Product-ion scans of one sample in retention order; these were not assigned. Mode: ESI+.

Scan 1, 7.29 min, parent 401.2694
{"mass": [104.1037, 109.1007, 161.9560, 172.0940, 192.9668, 264.8983, 283.8978, 295.1942, 311.1580, 331.2133, 334.8964, 360.9230, 378.2732, 399.3123], "y": [10, 10, 10, 13, 10, 12, 12, 28, 10, 16, 11, 12, 14, 100]}

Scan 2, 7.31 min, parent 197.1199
{"mass": [105.0684, 119.0833, 125.0149, 134.9431, 137.0938, 138.9518, 140.9603, 149.0085, 156.9650, 158.9723, 174.9739, 176.9785, 188.0581, 194.9125], "y": [28, 40, 33, 31, 30, 35, 51, 28, 33, 67, 100, 85, 30, 44]}

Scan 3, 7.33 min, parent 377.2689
{"mass": [149.0971, 159.0338, 188.9215, 221.9293, 255.9094, 258.8928, 272.8937, 277.1182, 278.8935, 294.9067, 308.9187, 312.9138, 313.2151, 330.9237], "y": [41, 42, 54, 38, 38, 40, 41, 40, 62, 62, 49, 100, 61, 40]}

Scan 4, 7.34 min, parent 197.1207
{"mass": [91.0607, 120.9452, 138.9521, 138.9690, 140.9615, 148.9392, 154.9493, 156.9644, 157.9664, 158.9714, 167.9936, 168.9675, 174.9746, 176.9782], "y": [23, 27, 62, 27, 28, 27, 22, 61, 28, 24, 27, 21, 100, 23]}

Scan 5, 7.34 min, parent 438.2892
{"mass": [133.0875, 166.0901, 295.1947, 303.1117, 319.1924, 329.2222, 332.2008, 337.1982, 343.1979, 348.8733, 358.9105, 359.2424, 361.2671, 438.2921], "y": [31, 27, 26, 27, 45, 25, 25, 30, 26, 26, 31, 25, 25, 100]}

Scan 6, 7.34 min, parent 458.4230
{"mass": [136.9237, 141.0933, 174.1485, 215.0983, 225.0652, 228.0699, 289.1565, 295.2015, 319.2043, 321.2080, 325.3102, 328.3237, 336.1336, 425.2038], "y": [17, 20, 100, 17, 19, 17, 20, 21, 17, 27, 42, 17, 21, 19]}

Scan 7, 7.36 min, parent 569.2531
{"mass": [123.0445, 157.0872, 223.1287, 253.2737, 286.3073, 349.1967, 368.8302, 430.8116, 435.2056, 451.8529, 492.3753, 534.3339, 566.3967, 569.2536], "y": [21, 19, 19, 20, 17, 17, 22, 24, 17, 17, 16, 17, 19, 100]}

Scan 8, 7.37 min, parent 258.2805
{"mass": [146.0701, 156.9475, 174.9515, 184.9948, 198.9221, 200.9323, 200.9529, 216.9259, 218.9347, 234.9420, 245.1711, 252.9509, 254.9572, 255.1491], "y": [27, 29, 34, 28, 42, 33, 28, 29, 53, 100, 25, 84, 44, 25]}

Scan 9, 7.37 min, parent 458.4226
{"mass": [98.0990, 114.0895, 156.1396, 162.9478, 174.1503, 175.1517, 290.8850, 295.1981, 325.3111, 326.3181, 344.8812, 361.1310, 370.8893, 440.4314], "y": [14, 15, 24, 13, 100, 21, 12, 12, 42, 14, 13, 12, 14, 13]}

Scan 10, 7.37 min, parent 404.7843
{"mass": [124.9949, 171.1345, 184.0747, 258.8116, 264.2703, 268.1213, 274.1708, 283.6900, 313.2010, 316.8818, 321.2260, 339.2260, 363.2276, 372.9543], "y": [65, 54, 87, 56, 54, 54, 53, 53, 53, 61, 97, 100, 57, 55]}

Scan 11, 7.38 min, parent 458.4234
{"mass": [109.1007, 116.1089, 121.1028, 127.0077, 156.1384, 157.1476, 174.1503, 175.1569, 223.9559, 224.9090, 325.3122, 341.1805, 389.8803, 458.4254], "y": [12, 15, 14, 13, 62, 12, 100, 27, 12, 12, 48, 18, 14, 28]}

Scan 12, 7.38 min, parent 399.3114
{"mass": [104.1098, 123.0864, 124.9982, 128.9529, 162.9427, 162.9681, 179.9728, 212.9496, 275.9400, 318.2047, 331.2193, 332.2263, 391.1900, 399.3115], "y": [22, 24, 30, 25, 43, 25, 26, 22, 25, 23, 22, 23, 22, 100]}

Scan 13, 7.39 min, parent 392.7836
{"mass": [124.9949, 149.0228, 174.0550, 242.0648, 278.2092, 293.1535, 295.1928, 301.9244, 318.8689, 319.1928, 337.2039, 339.2214, 390.3284, 391.2553], "y": [48, 46, 53, 46, 45, 69, 100, 50, 44, 47, 44, 93, 44, 83]}

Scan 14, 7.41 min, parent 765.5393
{"mass": [146.9807, 184.0768, 375.1945, 483.3770, 518.2495, 531.2881, 561.5146, 578.5247, 606.7591, 708.5701, 709.5123, 738.0824, 738.5312, 765.5375], "y": [11, 26, 11, 12, 14, 10, 11, 15, 10, 10, 33, 12, 12, 100]}

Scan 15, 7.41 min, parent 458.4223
{"mass": [98.0942, 155.0732, 156.1398, 174.1497, 223.9708, 255.1173, 280.1279, 303.2295, 306.8619, 325.3112, 326.3131, 332.8396, 343.1958, 364.9343], "y": [22, 25, 35, 89, 27, 26, 26, 22, 25, 100, 38, 27, 22, 21]}

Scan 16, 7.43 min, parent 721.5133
{"mass": [124.9970, 163.9681, 184.0742, 185.0788, 251.1056, 261.1638, 367.1847, 475.2293, 514.7802, 527.3778, 545.7388, 562.7980, 640.7289, 721.5125], "y": [6, 6, 96, 5, 6, 5, 6, 5, 5, 5, 5, 5, 5, 100]}

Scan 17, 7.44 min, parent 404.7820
{"mass": [124.9993, 181.0933, 214.9203, 248.1687, 264.2864, 272.8970, 292.9060, 313.2137, 319.2006, 338.2151, 340.2304, 364.6569, 373.6580, 382.2745], "y": [66, 52, 47, 56, 47, 47, 88, 45, 68, 52, 58, 55, 55, 100]}

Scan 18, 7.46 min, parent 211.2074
{"mass": [101.9523, 124.9771, 125.9870, 134.9398, 140.9586, 145.9451, 152.9498, 158.9728, 162.9757, 176.9817, 184.1161, 194.8986, 198.9397], "y": [45, 12, 37, 38, 52, 30, 41, 100, 63, 32, 38, 35, 27]}

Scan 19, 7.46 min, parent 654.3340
{"mass": [133.0902, 230.0881, 313.1249, 339.1836, 369.1838, 370.1943, 446.3490, 471.0604, 474.8345, 505.9232, 546.7435, 598.2729, 599.2818, 654.3387], "y": [23, 29, 27, 26, 54, 40, 24, 34, 27, 23, 26, 37, 46, 100]}

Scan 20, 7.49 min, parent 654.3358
{"mass": [305.0447, 323.1620, 330.0208, 357.0654, 415.1480, 468.7868, 498.8306, 542.2111, 545.9666, 581.2402, 598.2777, 599.2747, 637.3140, 654.3388], "y": [31, 29, 27, 25, 21, 28, 26, 33, 23, 21, 38, 32, 25, 100]}

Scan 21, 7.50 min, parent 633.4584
{"mass": [120.0866, 274.0983, 305.2464, 321.1759, 357.2347, 392.9041, 434.8403, 456.8544, 461.1951, 479.9308, 494.8426, 514.9428, 526.8066, 633.4589], "y": [3, 4, 4, 3, 4, 3, 4, 4, 4, 3, 3, 3, 4, 100]}

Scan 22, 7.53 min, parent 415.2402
{"mass": [112.9883, 140.9562, 171.9843, 277.1447, 295.1964, 296.1998, 297.1935, 303.8883, 313.2072, 314.2083, 331.2194, 332.2234, 339.2211, 343.1972], "y": [17, 14, 14, 16, 91, 18, 15, 14, 100, 21, 59, 28, 18, 23]}

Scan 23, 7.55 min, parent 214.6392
{"mass": [101.0220, 116.9924, 128.9868, 131.0002, 132.1043, 140.9184, 149.0096, 167.0225, 175.0937, 183.0186, 187.1204, 196.9154, 200.9490, 212.9322], "y": [51, 50, 47, 100, 47, 44, 76, 47, 48, 44, 50, 44, 47, 41]}

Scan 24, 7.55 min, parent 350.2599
{"mass": [103.0242, 112.0275, 121.0320, 131.0090, 149.0161, 223.0526, 241.0641, 264.9048, 280.8845, 292.8945, 301.8759, 313.2094, 331.2166, 335.3058], "y": [15, 100, 15, 29, 20, 24, 19, 17, 17, 16, 18, 20, 26, 17]}

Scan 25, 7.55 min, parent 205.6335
{"mass": [95.0887, 100.9880, 112.9906, 116.9838, 125.9847, 131.0018, 133.0416, 149.0153, 156.8852, 164.9712, 167.0225, 172.9095, 173.1006, 177.1035], "y": [47, 79, 76, 34, 33, 100, 43, 57, 33, 51, 30, 32, 40, 34]}

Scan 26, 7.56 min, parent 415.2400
{"mass": [177.0082, 236.1011, 295.1953, 296.1982, 300.0840, 313.2077, 321.2126, 331.2189, 339.2284, 343.8951, 356.7722, 358.1531, 374.2891, 413.2767], "y": [21, 16, 100, 25, 17, 72, 28, 85, 19, 16, 15, 15, 16, 14]}

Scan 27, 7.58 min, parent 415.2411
{"mass": [118.9248, 136.9284, 154.9444, 198.9650, 239.0152, 240.0193, 240.0502, 295.1945, 313.2057, 331.2198, 336.8601, 339.2229, 349.2525, 413.3284], "y": [39, 47, 58, 48, 39, 36, 35, 58, 63, 100, 35, 55, 40, 46]}

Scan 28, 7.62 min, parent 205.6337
{"mass": [95.0860, 98.9742, 99.9785, 109.1028, 112.9906, 131.0025, 137.1287, 149.0129, 153.0008, 156.1880, 161.0530, 167.0233, 188.1481, 190.1078], "y": [10, 21, 7, 8, 32, 100, 6, 46, 6, 6, 7, 8, 9, 9]}

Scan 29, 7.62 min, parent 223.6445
{"mass": [98.9756, 100.9927, 109.1042, 112.9903, 131.0022, 137.1357, 138.0906, 141.9314, 142.9742, 149.0117, 167.0210, 168.9623, 174.9880, 179.9675], "y": [26, 9, 13, 17, 100, 9, 8, 8, 8, 46, 15, 9, 9, 13]}

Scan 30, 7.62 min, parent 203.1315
{"mass": [97.9945, 98.9758, 100.9914, 101.9543, 112.9905, 131.0018, 131.0884, 132.0060, 134.9930, 144.0041, 144.9250, 148.1097, 149.0129, 172.1122], "y": [23, 32, 18, 20, 48, 100, 16, 16, 22, 18, 10, 14, 83, 18]}

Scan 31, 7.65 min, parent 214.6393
{"mass": [95.0868, 98.9742, 104.9665, 112.9925, 113.9917, 125.9917, 131.0015, 133.0014, 139.0113, 144.0089, 149.0141, 152.0545, 167.0235, 170.9601], "y": [27, 20, 21, 24, 17, 21, 100, 19, 25, 19, 70, 17, 22, 26]}

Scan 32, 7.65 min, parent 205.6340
{"mass": [92.0586, 98.9751, 109.1019, 110.9713, 112.9910, 113.9918, 123.1227, 131.0017, 134.9942, 139.0934, 149.0124, 153.0033, 167.0225, 168.1381], "y": [9, 14, 9, 9, 16, 9, 8, 100, 8, 10, 39, 8, 14, 9]}

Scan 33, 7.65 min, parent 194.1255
{"mass": [98.9768, 108.0886, 109.0987, 110.0069, 111.1202, 111.9504, 115.0224, 122.9981, 131.0024, 149.0130, 149.0582, 167.0251], "y": [23, 13, 21, 19, 22, 18, 22, 15, 100, 48, 18, 30]}

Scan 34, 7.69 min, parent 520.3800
{"mass": [207.2094, 305.0795, 332.8686, 339.2246, 348.3651, 349.3664, 366.3765, 367.3773, 368.3831, 399.1499, 429.3217, 446.3457, 465.4146, 476.1104], "y": [11, 10, 12, 10, 100, 33, 24, 14, 10, 9, 9, 17, 10, 9]}

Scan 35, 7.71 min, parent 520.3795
{"mass": [104.1082, 110.0758, 163.1409, 184.0740, 184.0999, 254.9171, 295.1829, 348.3663, 349.2154, 349.3659, 349.8591, 364.1933, 381.2712, 399.8261], "y": [21, 21, 21, 84, 20, 24, 24, 100, 22, 39, 22, 23, 20, 20]}

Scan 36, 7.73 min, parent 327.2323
{"mass": [95.0849, 97.9985, 123.0643, 184.0756, 194.0521, 198.9133, 199.0632, 213.0861, 216.8942, 216.9294, 244.9183, 261.9041, 280.1112, 317.1910], "y": [80, 100, 76, 80, 80, 90, 75, 94, 83, 83, 93, 92, 77, 79]}

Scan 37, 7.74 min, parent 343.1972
{"mass": [104.9998, 107.0864, 110.9779, 111.9814, 132.9934, 145.1000, 151.0133, 193.0550, 211.0660, 221.0529, 223.0638, 263.0919, 337.1487, 343.1977], "y": [26, 21, 20, 18, 25, 27, 18, 24, 29, 18, 21, 23, 19, 100]}

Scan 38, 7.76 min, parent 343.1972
{"mass": [103.0525, 105.0684, 121.1007, 137.0248, 153.0267, 183.0321, 188.0826, 193.0542, 211.0631, 243.0846, 252.1411, 262.8777, 263.0971, 343.1965], "y": [17, 17, 17, 18, 19, 33, 19, 21, 18, 17, 17, 19, 22, 100]}

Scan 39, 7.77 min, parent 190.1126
{"mass": [105.9557, 109.1014, 123.1151, 126.9561, 127.0391, 127.9559, 128.0235, 132.0471, 137.0239, 143.0527, 149.0315, 149.1214, 155.0410, 184.9759], "y": [49, 69, 59, 71, 56, 62, 58, 68, 49, 48, 56, 100, 55, 57]}

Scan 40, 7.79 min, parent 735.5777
{"mass": [149.1311, 165.0709, 184.0747, 185.0797, 226.9592, 340.2841, 376.3204, 379.2846, 380.2889, 381.2915, 392.7779, 420.8036, 493.2501, 623.4321], "y": [4, 4, 59, 6, 4, 4, 8, 100, 24, 8, 4, 3, 3, 4]}

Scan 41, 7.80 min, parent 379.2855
{"mass": [98.9821, 114.0023, 131.0018, 165.0581, 187.1177, 196.9154, 212.0995, 276.8966, 294.9044, 315.1306, 319.1941, 320.8871, 337.2062, 338.2096], "y": [17, 17, 19, 17, 18, 19, 18, 16, 45, 17, 38, 17, 100, 26]}

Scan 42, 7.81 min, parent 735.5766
{"mass": [169.2004, 184.0745, 185.0768, 186.0873, 319.1995, 375.3680, 376.3184, 378.3334, 379.2853, 380.2874, 381.3036, 420.8159, 459.2354, 735.5739], "y": [6, 77, 16, 5, 8, 5, 6, 6, 100, 27, 9, 5, 5, 5]}

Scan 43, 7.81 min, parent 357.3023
{"mass": [109.1007, 125.1395, 130.9995, 143.0218, 149.1350, 184.0729, 219.2130, 295.1947, 310.8281, 314.8763, 319.1981, 321.2123, 337.2078, 339.2208], "y": [22, 31, 21, 28, 29, 21, 22, 23, 22, 23, 100, 21, 87, 35]}

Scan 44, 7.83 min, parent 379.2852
{"mass": [155.0063, 174.9436, 198.9678, 207.0547, 249.1636, 275.8970, 276.8924, 279.9081, 319.1974, 323.2101, 337.2082, 338.2113, 341.2099, 341.2614], "y": [18, 23, 20, 18, 25, 19, 18, 19, 67, 21, 100, 18, 18, 18]}

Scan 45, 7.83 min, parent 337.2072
{"mass": [155.0187, 175.0253, 179.0343, 191.0447, 273.0055, 276.8896, 283.1003, 292.0674, 294.8939, 309.9095, 310.9369, 319.1980, 320.1978, 337.2046], "y": [37, 32, 36, 33, 34, 35, 35, 35, 41, 33, 30, 36, 32, 100]}

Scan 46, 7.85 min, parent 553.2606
{"mass": [145.1072, 312.8348, 313.2116, 321.2261, 339.2129, 360.9154, 419.1868, 430.8323, 456.8799, 476.2190, 476.8141, 477.4010, 526.8386, 553.2614], "y": [2, 2, 2, 2, 1, 2, 4, 2, 2, 2, 1, 2, 2, 100]}

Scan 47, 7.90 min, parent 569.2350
{"mass": [217.0848, 226.9562, 259.9816, 275.0646, 334.2280, 368.9104, 391.7688, 418.8015, 443.1633, 449.2971, 477.7142, 480.2491, 483.6877, 569.2322], "y": [4, 4, 4, 4, 3, 4, 4, 4, 3, 3, 3, 4, 5, 100]}

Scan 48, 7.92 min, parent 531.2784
{"mass": [107.0792, 111.1181, 117.0699, 119.0858, 133.0665, 135.0809, 151.0794, 187.1068, 349.0852, 396.3398, 408.2227, 427.3446, 437.2590, 469.4808], "y": [24, 18, 18, 100, 28, 29, 21, 20, 19, 20, 20, 23, 17, 21]}

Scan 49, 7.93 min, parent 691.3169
{"mass": [97.1021, 134.0973, 184.0777, 185.0842, 214.0750, 353.2660, 388.7847, 450.8635, 460.8661, 500.7527, 553.2598, 555.2739, 596.7558, 691.3146], "y": [13, 13, 12, 11, 11, 11, 11, 10, 11, 10, 11, 16, 13, 100]}

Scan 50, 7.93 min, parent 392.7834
{"mass": [185.0760, 275.1570, 313.2036, 321.2099, 322.2242, 331.2121, 338.2276, 339.2268, 357.2278, 361.3730, 363.1458, 381.1624, 381.2853, 381.6599], "y": [27, 27, 62, 42, 45, 56, 31, 100, 29, 29, 31, 31, 34, 29]}

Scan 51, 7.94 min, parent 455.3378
{"mass": [105.0745, 155.0881, 162.9427, 163.0189, 263.0842, 321.2151, 322.8723, 337.2182, 341.1841, 345.2193, 350.2500, 357.2271, 416.2639, 455.3405], "y": [14, 10, 9, 10, 10, 9, 11, 13, 10, 15, 13, 10, 12, 100]}

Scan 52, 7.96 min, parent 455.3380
{"mass": [136.9330, 151.1112, 210.9533, 262.9325, 269.0639, 292.8911, 319.2137, 320.2029, 322.2158, 331.2310, 333.8606, 337.2109, 345.1252, 455.3393], "y": [8, 9, 8, 9, 8, 8, 8, 7, 9, 8, 8, 9, 8, 100]}

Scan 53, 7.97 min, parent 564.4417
{"mass": [104.1075, 163.0139, 181.0263, 184.0736, 313.8988, 345.1400, 387.8748, 464.3419, 475.2191, 476.2190, 525.3368, 551.4116, 562.4195, 564.4435], "y": [92, 28, 33, 57, 30, 29, 35, 30, 40, 37, 29, 35, 29, 100]}

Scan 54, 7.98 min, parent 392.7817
{"mass": [147.1189, 266.9819, 289.0516, 319.1935, 321.2078, 325.2120, 326.2139, 332.7778, 337.2060, 339.2325, 342.2142, 343.2164, 357.2309, 373.2657], "y": [77, 50, 50, 51, 100, 82, 50, 57, 81, 68, 50, 58, 95, 54]}

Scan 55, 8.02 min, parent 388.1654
{"mass": [117.0893, 131.0838, 147.1176, 148.1209, 175.1464, 345.2121, 348.0819, 351.2191, 356.1469, 356.3775, 363.2173, 365.1572, 371.2226, 374.1428], "y": [10, 11, 100, 12, 14, 52, 12, 11, 10, 11, 12, 11, 13, 13]}

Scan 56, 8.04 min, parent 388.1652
{"mass": [147.1191, 148.1215, 189.1612, 219.1747, 221.9471, 232.9315, 308.2103, 312.9193, 316.9597, 325.2049, 331.2218, 344.9589, 345.2103, 363.2168], "y": [100, 21, 21, 27, 24, 28, 20, 26, 23, 28, 44, 21, 26, 35]}

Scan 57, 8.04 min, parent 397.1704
{"mass": [133.1002, 147.1174, 189.1661, 240.0902, 313.2081, 321.2137, 331.2174, 337.2015, 338.1325, 339.2248, 339.3023, 357.2275, 365.1489, 374.6704], "y": [26, 87, 27, 26, 56, 58, 41, 48, 32, 100, 28, 37, 75, 31]}

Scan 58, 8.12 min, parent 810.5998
{"mass": [146.9817, 184.0749, 186.0792, 208.0008, 226.9532, 339.2936, 362.2702, 526.3252, 664.2246, 673.6959, 749.5018, 750.5269, 766.5319, 808.5859], "y": [10, 100, 12, 14, 11, 9, 7, 8, 8, 7, 10, 9, 9, 16]}

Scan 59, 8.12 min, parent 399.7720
{"mass": [181.0344, 209.0584, 243.1529, 261.1413, 262.9210, 296.9549, 313.2046, 321.2121, 323.2152, 331.2199, 339.2216, 357.2380, 378.7843, 385.3260], "y": [33, 33, 32, 31, 48, 33, 43, 100, 39, 82, 97, 46, 31, 50]}

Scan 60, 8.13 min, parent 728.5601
{"mass": [111.1171, 139.1075, 184.0741, 307.2985, 337.2784, 338.2805, 339.2934, 380.2848, 392.2993, 538.7964, 553.2654, 587.5366, 669.4514, 683.5203], "y": [23, 28, 31, 27, 100, 41, 93, 24, 36, 24, 34, 35, 24, 23]}

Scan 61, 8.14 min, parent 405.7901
{"mass": [104.1077, 184.0747, 226.9472, 250.1748, 250.2028, 262.2488, 319.1980, 321.2122, 331.2103, 334.3080, 337.2007, 339.2221, 371.2612, 385.3313], "y": [32, 100, 34, 54, 36, 34, 42, 56, 47, 36, 32, 37, 34, 52]}

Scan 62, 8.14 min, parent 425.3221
{"mass": [104.1080, 201.0816, 223.0455, 235.1724, 295.1950, 307.2315, 313.2092, 314.2119, 314.8727, 322.2111, 331.2172, 332.2190, 343.2528, 367.2533], "y": [16, 21, 24, 17, 38, 31, 54, 33, 18, 16, 100, 20, 16, 19]}

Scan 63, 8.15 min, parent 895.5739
{"mass": [365.3032, 366.1443, 383.7585, 549.1893, 553.2606, 554.2635, 554.3457, 555.2642, 609.5812, 637.5186, 638.5059, 639.5266, 684.7801, 851.7014], "y": [5, 5, 5, 5, 100, 42, 5, 22, 5, 8, 6, 4, 5, 4]}

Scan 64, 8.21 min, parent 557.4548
{"mass": [233.0955, 301.2146, 301.2556, 302.2159, 308.9048, 313.2004, 364.2313, 417.8140, 426.8352, 427.2993, 451.1636, 493.5374, 513.1904, 538.8195], "y": [15, 100, 21, 22, 15, 18, 17, 16, 16, 18, 16, 16, 17, 16]}

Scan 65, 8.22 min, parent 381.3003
{"mass": [107.9666, 130.9995, 137.0216, 192.9641, 198.9678, 242.2847, 242.9202, 283.1539, 313.2078, 315.3744, 331.2188, 335.1965, 337.2401, 360.2512], "y": [42, 38, 36, 40, 38, 40, 34, 61, 48, 35, 100, 36, 43, 39]}

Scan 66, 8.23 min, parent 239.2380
{"mass": [98.9734, 100.9921, 101.9965, 112.9923, 115.0267, 126.0428, 130.0673, 131.0025, 137.1544, 139.1333, 140.9987, 149.0136, 150.0147, 225.1130], "y": [32, 16, 16, 51, 24, 21, 15, 100, 16, 17, 15, 44, 18, 16]}

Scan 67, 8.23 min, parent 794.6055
{"mass": [118.0647, 184.0739, 397.2650, 437.1909, 556.2404, 605.5590, 606.5573, 733.5102, 734.5298, 735.5316, 736.5365, 737.5451, 792.5817, 794.6145], "y": [9, 100, 12, 12, 9, 20, 14, 11, 10, 15, 12, 11, 9, 20]}

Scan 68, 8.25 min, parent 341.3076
{"mass": [95.0877, 96.0889, 109.1020, 121.0963, 131.0024, 135.1179, 136.0077, 137.1311, 224.9100, 247.1227, 295.1981, 323.2260, 324.3366, 326.1851], "y": [96, 48, 100, 46, 81, 75, 56, 51, 46, 47, 45, 45, 46, 47]}

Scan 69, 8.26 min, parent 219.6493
{"mass": [82.9813, 93.0696, 98.9753, 109.1023, 112.1147, 112.9883, 131.0013, 133.0356, 149.0121, 151.1087, 167.0208, 180.9514, 181.9862, 192.9420], "y": [10, 12, 38, 14, 15, 11, 100, 16, 47, 12, 30, 12, 10, 17]}

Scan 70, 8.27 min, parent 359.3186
{"mass": [95.0859, 97.1034, 103.0747, 109.1003, 113.1359, 123.1165, 131.0022, 295.1981, 321.2117, 323.2252, 339.2265, 341.2372, 342.2389, 357.2348], "y": [41, 37, 19, 71, 17, 24, 64, 20, 42, 49, 57, 100, 43, 18]}

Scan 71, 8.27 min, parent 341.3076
{"mass": [95.0849, 97.1002, 105.0052, 109.1028, 131.0039, 171.0460, 227.1001, 255.1326, 267.1348, 321.2098, 322.2182, 323.2229, 339.2258, 341.3055], "y": [30, 47, 33, 32, 33, 47, 36, 29, 30, 80, 32, 73, 100, 29]}

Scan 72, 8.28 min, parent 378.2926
{"mass": [103.0242, 112.0289, 113.0299, 121.0338, 131.0014, 223.0510, 245.1585, 246.1644, 277.1115, 321.2187, 339.2262, 341.2352, 341.3055, 359.2496], "y": [16, 100, 19, 11, 22, 31, 62, 17, 12, 12, 29, 24, 28, 38]}

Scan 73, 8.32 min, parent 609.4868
{"mass": [126.0540, 184.0810, 249.1541, 250.2529, 251.0918, 268.2614, 303.1533, 327.1239, 327.2296, 328.2287, 371.1424, 426.8675, 553.3602, 590.6216], "y": [9, 12, 9, 9, 11, 10, 10, 9, 100, 17, 10, 12, 10, 9]}

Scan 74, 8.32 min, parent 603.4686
{"mass": [194.9366, 203.1868, 205.0521, 246.1225, 262.9325, 321.2154, 327.2247, 339.2166, 340.2291, 357.2288, 358.2435, 397.2754, 426.3167, 438.2917], "y": [42, 37, 46, 37, 38, 81, 46, 100, 36, 74, 52, 36, 37, 37]}

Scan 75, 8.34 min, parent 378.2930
{"mass": [112.0286, 123.1151, 131.0004, 223.0504, 245.1600, 254.1670, 267.2679, 323.2275, 341.2398, 341.3061, 342.2453, 342.3116, 359.2498, 378.2896], "y": [52, 11, 32, 56, 100, 19, 18, 30, 42, 17, 13, 13, 39, 54]}

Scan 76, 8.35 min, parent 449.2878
{"mass": [90.9829, 137.0192, 147.1255, 264.2638, 284.9114, 329.2450, 341.2319, 345.2274, 360.2956, 368.7423, 381.2997, 382.3073, 388.2512, 417.1780], "y": [27, 21, 21, 16, 17, 30, 27, 18, 17, 17, 100, 36, 21, 23]}

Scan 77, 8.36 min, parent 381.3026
{"mass": [88.0157, 112.0286, 131.0012, 132.0066, 134.9966, 225.0533, 252.1380, 323.2241, 324.2265, 325.2333, 341.2392, 359.2509, 360.2514, 381.2982], "y": [31, 61, 100, 34, 66, 31, 28, 29, 34, 37, 29, 58, 42, 38]}

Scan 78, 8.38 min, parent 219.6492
{"mass": [94.0147, 98.9759, 112.9905, 113.1327, 113.9938, 131.0018, 131.0314, 132.0037, 133.0365, 137.1334, 147.0797, 149.0104, 153.0033, 167.0243], "y": [22, 58, 64, 20, 18, 100, 24, 17, 20, 16, 21, 65, 21, 23]}

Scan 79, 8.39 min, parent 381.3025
{"mass": [112.0289, 114.0236, 131.0014, 132.0054, 133.0005, 149.0129, 151.0769, 195.0876, 324.2290, 341.2406, 342.2440, 360.2515, 363.2379, 378.2732], "y": [49, 48, 66, 32, 25, 45, 27, 40, 30, 100, 33, 27, 26, 28]}

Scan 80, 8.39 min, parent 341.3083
{"mass": [95.0856, 96.0889, 101.0580, 107.0895, 109.0654, 109.1006, 111.0824, 123.1217, 125.0961, 126.1009, 129.0908, 139.1145, 161.0682, 207.2122], "y": [49, 48, 48, 55, 61, 100, 58, 78, 59, 50, 57, 56, 75, 56]}

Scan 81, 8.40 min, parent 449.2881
{"mass": [135.0740, 177.0426, 239.0829, 247.9493, 327.2139, 328.2227, 329.2484, 330.2594, 335.1929, 365.2347, 381.2999, 382.3105, 383.3102, 447.3081], "y": [22, 25, 23, 24, 42, 21, 58, 27, 27, 22, 100, 24, 21, 23]}

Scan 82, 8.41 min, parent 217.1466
{"mass": [98.9741, 112.9931, 130.9994, 149.0120, 171.0955, 202.1470], "y": [84, 34, 100, 34, 32, 29]}

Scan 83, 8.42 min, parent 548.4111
{"mass": [109.1007, 151.1307, 227.0911, 371.2766, 376.3969, 377.4077, 394.4098, 395.4197, 397.7714, 418.2925, 426.8181, 485.2647, 509.2502, 530.4031], "y": [19, 18, 18, 25, 100, 39, 74, 30, 22, 26, 21, 18, 22, 25]}

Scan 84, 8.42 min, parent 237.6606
{"mass": [95.0829, 98.9761, 99.9785, 111.1160, 112.9901, 122.9385, 123.1240, 131.0018, 132.0070, 132.9888, 135.1179, 149.0131, 167.0225, 213.0948], "y": [22, 21, 28, 17, 44, 17, 23, 100, 27, 9, 7, 46, 19, 19]}

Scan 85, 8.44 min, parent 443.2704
{"mass": [130.9995, 135.0300, 149.0169, 308.8768, 323.2266, 324.2292, 341.2375, 342.2467, 359.2513, 360.2489, 361.2558, 363.2596, 382.2589, 417.3121], "y": [16, 15, 14, 14, 58, 15, 100, 30, 60, 27, 15, 15, 15, 16]}

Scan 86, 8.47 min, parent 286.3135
{"mass": [100.1139, 101.9483, 170.1985, 176.9314, 224.9070, 234.9314], "y": [65, 85, 76, 55, 100, 68]}

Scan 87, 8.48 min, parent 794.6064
{"mass": [124.9993, 146.9851, 174.9463, 184.0763, 606.5518, 607.5541, 723.4972, 731.4987, 733.5198, 735.5326, 736.5593, 791.5904, 792.5936, 794.6026], "y": [11, 16, 8, 100, 24, 18, 11, 8, 9, 29, 15, 12, 18, 15]}

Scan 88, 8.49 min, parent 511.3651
{"mass": [137.0146, 158.9610, 180.1865, 190.1380, 269.7074, 315.2313, 328.9514, 366.8339, 391.2333, 395.8288, 409.2286, 459.2354, 506.2500, 511.3635], "y": [16, 13, 15, 12, 16, 10, 10, 15, 13, 12, 10, 12, 13, 100]}

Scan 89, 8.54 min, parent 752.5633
{"mass": [164.0101, 184.0733, 187.0932, 279.2702, 339.2854, 361.2771, 363.2911, 365.2651, 389.3110, 695.4734, 711.5370, 742.5661, 750.5543, 752.5577], "y": [22, 100, 17, 20, 22, 24, 32, 34, 57, 19, 20, 18, 41, 23]}

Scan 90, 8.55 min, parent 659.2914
{"mass": [135.0046, 138.0555, 300.8671, 301.1399, 320.9049, 321.2330, 340.9085, 489.2933, 503.8214, 516.7644, 520.7715, 610.7463, 627.4238, 659.2955], "y": [20, 16, 20, 18, 22, 20, 19, 17, 18, 18, 16, 20, 16, 100]}

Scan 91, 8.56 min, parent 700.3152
{"mass": [226.9532, 264.2703, 339.2950, 357.1030, 364.2655, 563.7758, 638.4791, 659.2955, 659.4630, 660.2906, 661.3031, 677.2952, 678.3032, 689.9196], "y": [9, 12, 10, 10, 14, 10, 10, 100, 10, 65, 20, 20, 16, 11]}

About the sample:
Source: Homo sapiens
MS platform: maXis
Sample: method: maXis qTOF, positive mode; clinical group: cystic fibrosis; material: sputum; extract: ethyl acetate then methanol
Project: 4y longitudinal
Tags: cystic fibrosis, sputum
Repository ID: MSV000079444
